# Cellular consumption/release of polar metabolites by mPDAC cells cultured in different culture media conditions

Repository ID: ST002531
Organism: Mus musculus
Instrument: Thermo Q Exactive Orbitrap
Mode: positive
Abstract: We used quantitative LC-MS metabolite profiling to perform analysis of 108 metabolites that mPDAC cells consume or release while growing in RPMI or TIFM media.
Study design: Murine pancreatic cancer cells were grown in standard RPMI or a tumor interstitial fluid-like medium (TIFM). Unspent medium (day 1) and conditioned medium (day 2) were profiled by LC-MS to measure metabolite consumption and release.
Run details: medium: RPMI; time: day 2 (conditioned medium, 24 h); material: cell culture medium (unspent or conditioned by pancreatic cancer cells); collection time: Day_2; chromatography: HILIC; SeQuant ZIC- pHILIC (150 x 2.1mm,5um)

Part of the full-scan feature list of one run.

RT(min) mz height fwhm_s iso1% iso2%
5.49 388.343 6.8e4 13 - -
5.49 98.072 6.2e4 30 - -
5.49 165.625 6.0e4 25 - -
5.49 284.197 5.4e4 26 - -
5.51 210.051 3.4e5 16 - -
5.51 424.033 1.1e5 7 - -
5.51 173.117 9.0e4 13 - -
5.51 247.141 8.7e4 13 - -
5.51 183.106 7.9e4 12 - -
5.51 350.417 7.1e4 23 - -
5.51 310.238 6.8e4 67 - -
5.51 213.114 6.4e4 30 - -
5.51 224.129 6.2e4 24 - -
5.51 188.958 5.4e4 14 - -
5.51 360.179 5.1e4 23 - -
5.51 297.218 5.0e4 24 - -
5.51 173.133 4.7e4 12 - -
5.51 94.785 4.4e4 19 - -
5.53 523.468 8.3e4 34 - -
5.53 263.136 7.9e4 19 - -
5.53 199.170 6.9e4 71 - -
5.53 206.123 6.9e4 14 - -
5.53 419.316 5.2e4 52 - -
5.53 354.190 5.1e4 13 - -
5.55 166.107 2.6e5 22 - -
5.55 237.137 1.7e5 13 - -
5.55 312.112 1.7e5 17 - -
5.55 171.077 7.1e4 34 - -
5.55 281.170 5.6e4 40 - -
5.55 128.709 5.5e4 34 - -
5.55 227.140 5.1e4 32 - -
5.57 187.058 1.3e5 16 - -
5.57 201.113 6.5e4 18 - -
5.57 261.160 5.0e4 17 - -
5.57 89.079 5.0e4 34 - -
5.57 326.197 4.7e4 18 - -
5.57 354.286 4.4e4 14 - -
5.59 171.138 7.3e4 70 - -
5.59 104.067 5.7e4 8 - -
5.61 165.076 3.4e5 17 - -
5.61 184.118 6.3e4 18 - -
5.61 198.124 5.7e4 8 - -
5.61 226.108 5.0e4 17 - -
5.63 86.060 1.9e5 152 - -
5.63 145.118 1.9e5 17 - -
5.63 214.065 1.2e5 14 - -
5.63 315.167 4.8e4 19 - -
5.65 266.183 5.9e4 20 - -
5.67 189.074 2.7e5 16 - -
5.67 139.098 1.1e5 12 - -
5.67 865.323 6.1e4 7 - -
5.67 173.093 5.9e4 25 - -
5.67 172.111 4.9e4 7 - -
5.67 237.124 4.6e4 11 - -
5.69 211.130 6.2e5 18 - -
5.69 192.143 1.6e5 17 - -
5.69 656.893 6.5e4 8 - -
5.69 205.119 6.5e4 10 - -
5.69 320.152 6.4e4 14 - -
5.69 203.115 5.3e4 28 - -
5.69 444.895 4.6e4 23 - -
5.71 248.150 2.3e5 22 - -
5.71 146.082 1.8e5 28 - -
5.71 278.150 1.3e5 30 - -
5.71 148.118 1.2e5 61 - -
5.71 294.207 6.7e4 28 - -
5.71 553.899 6.0e4 8 - -
5.71 262.125 5.3e4 17 - -
5.73 230.139 5.9e5 25 - -
5.73 258.134 4.6e5 22 16 -
5.73 316.137 3.8e5 22 16 -
5.73 233.112 2.2e5 17 - -
5.73 216.135 1.2e5 11 - -
5.73 135.067 1.1e5 17 - -
5.73 149.083 8.6e4 17 - -
5.73 181.100 5.6e4 12 - -
5.73 798.698 5.3e4 7 - -
5.73 388.343 4.5e4 5 - -
5.75 274.142 4.4e5 16 - -
5.75 294.138 2.8e5 25 - -
5.75 294.178 1.1e5 18 - -
5.75 397.199 9.7e4 10 - -
5.75 133.063 5.3e4 8 - -
5.75 246.134 5.2e4 7 - -
5.77 73.538 1.5e5 22 - -
5.77 320.109 9.2e4 10 - -
5.77 125.108 4.6e4 17 - -
5.79 174.149 7.5e4 35 - -
5.79 338.120 6.1e4 20 - -
5.79 570.458 5.2e4 18 - -
5.79 350.412 5.0e4 10 - -
5.81 189.089 2.5e5 13 - -
5.81 302.148 1.0e5 32 - -
5.81 157.170 6.4e4 40 - -
5.81 206.068 5.6e4 7 - -
5.83 307.142 3.5e5 13 - -
5.83 142.056 1.8e5 11 - -
5.83 934.499 8.6e4 10 - -
5.83 335.040 8.2e4 6 - -
5.83 398.129 7.9e4 25 - -
